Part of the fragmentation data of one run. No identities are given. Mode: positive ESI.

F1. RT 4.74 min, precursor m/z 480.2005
130.0485:33 143.0282:26 169.0446:15 189.0383:67 205.0639:31 212.1152:31 233.0540:23 246.0231:15 287.0651:33 315.1440:29 326.0810:18 362.1034:56 478.5003:15 480.1991:100

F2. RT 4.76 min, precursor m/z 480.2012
84.0455:14 86.0078:16 142.0349:23 162.0261:18 188.0341:17 189.0357:50 205.0658:23 215.0583:19 281.0603:13 343.1967:15 362.0937:32 396.9635:15 397.0687:15 480.1982:100

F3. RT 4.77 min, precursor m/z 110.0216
78.0011:9 86.0060:14 87.0048:100 99.0117:23 100.9322:7

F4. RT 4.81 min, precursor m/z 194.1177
93.0671:9 128.9392:9 128.9891:7 131.0534:10 132.0617:10 135.0326:9 135.0700:16 135.1470:7 136.0452:22 151.9256:9 157.0141:13 172.0925:12 181.0600:12 194.1192:100

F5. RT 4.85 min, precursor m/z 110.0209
87.0034:100 96.0083:21 99.0130:66

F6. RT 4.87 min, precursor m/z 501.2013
84.0431:13 164.1217:10 170.0283:100 172.0258:15 177.0378:14 194.1183:11 198.0943:10 226.0900:78 308.0877:10 335.1160:9 372.1595:64 373.1612:18 426.1726:15 482.0976:10

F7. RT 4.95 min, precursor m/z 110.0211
77.9997:21 80.0059:16 83.1137:12 87.0040:100 96.0076:49 98.0130:23 110.0220:14

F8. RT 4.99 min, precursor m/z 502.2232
76.0243:11 109.1000:10 149.1302:11 159.1148:15 162.0165:11 173.0079:13 179.0478:19 301.9509:12 308.0920:100 309.0908:12 312.0556:10 427.1975:11 484.1835:16 500.2280:13

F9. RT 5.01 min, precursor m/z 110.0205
77.9997:15 82.9984:16 86.0042:15 87.0050:100 90.0076:16 90.9464:12 96.0095:28 99.0148:34 105.0122:16

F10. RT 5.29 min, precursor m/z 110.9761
79.0197:22 82.9954:18 87.0048:84 89.0152:22 96.0096:44 99.0126:100 110.9762:14

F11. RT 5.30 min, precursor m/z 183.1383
79.9063:11 97.9687:10 99.9789:15 124.0218:12 127.0648:11 131.0039:10 139.0753:9 141.9593:11 143.0149:10 155.0041:9 158.0161:10 165.0124:13 178.9801:13 183.1357:100

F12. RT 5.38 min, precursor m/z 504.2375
104.9637:19 142.0272:20 179.0490:31 179.1397:13 195.0537:12 217.0701:13 233.0520:13 243.0223:14 274.1502:13 308.0894:100 310.0837:16 366.0522:14 413.4174:15 484.9609:13

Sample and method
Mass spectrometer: maXis
Run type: pooled QC
Data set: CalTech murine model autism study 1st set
